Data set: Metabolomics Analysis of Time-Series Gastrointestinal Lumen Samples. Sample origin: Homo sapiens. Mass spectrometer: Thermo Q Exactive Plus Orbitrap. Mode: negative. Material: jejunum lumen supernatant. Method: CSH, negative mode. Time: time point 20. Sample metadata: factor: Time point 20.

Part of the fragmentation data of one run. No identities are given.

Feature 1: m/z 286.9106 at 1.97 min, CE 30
           mz    Relative %
     154.9458             2
     204.9696             3
     214.9132             6
     232.9234           100

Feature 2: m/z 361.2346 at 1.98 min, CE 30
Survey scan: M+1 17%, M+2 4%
           mz    Relative %
     198.0022             5
     279.2317           100
     361.2348            17

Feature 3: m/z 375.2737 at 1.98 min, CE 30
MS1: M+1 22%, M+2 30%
           mz    Relative %
     158.9533             4
     217.0020             6
     222.1227             4
     274.8807            13
     279.2321           100
     292.8898             6
     314.8726            22
     333.0277             4
     367.3466             3

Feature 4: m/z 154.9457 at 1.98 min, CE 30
           mz    Relative %
      72.9915             1
     154.9457           100

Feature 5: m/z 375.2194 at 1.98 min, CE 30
           mz    Relative %
      91.8651             4
     201.1870             8
     233.8902             5
     237.9338             5
     274.8799            27
     279.2316           100
     292.8901            10
     314.8716            36
     317.3517             5
     332.8843             7

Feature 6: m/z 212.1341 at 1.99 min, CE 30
           mz    Relative %
      92.0490            31
     134.0261             5
     136.0419            26
     140.9997            33
     146.0959            50
     148.1114           100
     156.0110            21

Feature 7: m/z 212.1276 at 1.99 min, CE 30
           mz    Relative %
      92.0489            31
     136.0419            25
     140.9997            34
     146.0958            48
     148.1115           100
     156.0108            22
     197.8671             5

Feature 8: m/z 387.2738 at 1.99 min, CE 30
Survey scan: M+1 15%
           mz    Relative %
     139.0437            49
     141.0150           100
     222.9313            64
     262.9650            55
     304.2026            61

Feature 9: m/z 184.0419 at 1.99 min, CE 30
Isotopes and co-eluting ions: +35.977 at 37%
           mz    Relative %
      76.9684             3
      94.9789             2
     120.8382             2
     166.0316            13
     176.0691             2
     184.0419           100

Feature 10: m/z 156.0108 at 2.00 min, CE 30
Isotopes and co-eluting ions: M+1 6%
           mz    Relative %
      78.9716             2
      79.9795             5
      92.0489            48
     156.0108           100

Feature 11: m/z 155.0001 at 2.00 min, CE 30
           mz    Relative %
     147.8858           100

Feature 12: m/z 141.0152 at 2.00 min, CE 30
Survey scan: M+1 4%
           mz    Relative %
      70.7897            73
      81.0159            64
     107.6998            66
     141.0188           100

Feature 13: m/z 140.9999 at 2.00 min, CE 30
           mz    Relative %
     100.7189           100

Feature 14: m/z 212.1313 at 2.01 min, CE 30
           mz    Relative %
      92.0489            33
     134.0260             6
     136.0420            23
     140.9998            35
     146.0957            50
     148.1114           100
     156.0107            24
     212.1350             8

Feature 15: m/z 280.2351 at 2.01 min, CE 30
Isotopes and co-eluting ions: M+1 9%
           mz    Relative %
      70.0570             1
     201.1712             1
     280.2350           100

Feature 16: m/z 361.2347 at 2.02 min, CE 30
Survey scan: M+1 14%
           mz    Relative %
      83.9183             2
     126.0004             2
     190.1909             2
     196.9332             4
     278.9373             3
     279.1984             4
     279.2318           100
     361.2371            14

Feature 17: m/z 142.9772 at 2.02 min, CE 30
           mz    Relative %
     127.0878            50
     142.9770           100

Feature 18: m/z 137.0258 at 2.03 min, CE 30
           mz    Relative %
      76.9684            17
      79.3863             8
      94.9789           100
      97.0487             7

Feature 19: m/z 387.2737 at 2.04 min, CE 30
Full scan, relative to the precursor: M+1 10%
           mz    Relative %
     141.0158            92
     201.1676            50
     201.1871           100
     222.9313            76

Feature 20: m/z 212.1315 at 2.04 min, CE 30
           mz    Relative %
      92.0488            33
     136.0420            23
     140.9996            39
     146.0959            48
     148.1115           100
     156.0104            22

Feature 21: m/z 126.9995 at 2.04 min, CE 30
           mz    Relative %
      82.2931            97
     115.8826           100

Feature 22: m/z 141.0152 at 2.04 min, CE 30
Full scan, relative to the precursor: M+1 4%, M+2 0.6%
           mz    Relative %
      70.5825            91
     137.6059           100

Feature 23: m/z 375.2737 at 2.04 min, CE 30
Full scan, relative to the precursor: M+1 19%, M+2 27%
           mz    Relative %
     162.7982             7
     217.0008            15
     274.8802            44
     279.2310           100
     292.8903            16
     314.8722            52
     317.9801            10
     332.8834             9

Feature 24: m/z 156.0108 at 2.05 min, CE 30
           mz    Relative %
      78.9714             1
      79.9795             2
      82.9437             1
      92.0489            43
     104.0508             1
     129.0265             1
     156.0108           100

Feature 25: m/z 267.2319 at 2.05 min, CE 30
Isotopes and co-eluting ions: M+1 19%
           mz    Relative %
     249.2214             1
     267.2318           100

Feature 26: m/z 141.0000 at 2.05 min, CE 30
           mz    Relative %
      77.7498           100

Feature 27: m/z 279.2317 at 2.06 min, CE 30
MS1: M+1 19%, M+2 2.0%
           mz    Relative %
     261.2216             3
     279.2316           100

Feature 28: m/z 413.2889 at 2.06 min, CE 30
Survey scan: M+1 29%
           mz    Relative %
      80.0729            21
     284.0934            27
     288.8800            39
     330.8916           100
     331.2642            23
     352.8737            44

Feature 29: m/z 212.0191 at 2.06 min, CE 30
           mz    Relative %
      92.0489            34
     136.0419            24
     140.9997            36
     146.0958            54
     148.1114           100
     156.0110            24

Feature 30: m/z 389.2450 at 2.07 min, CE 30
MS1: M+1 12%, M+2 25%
           mz    Relative %
     198.7985            38
     198.8174           100
     271.7173            30
     354.3863            30
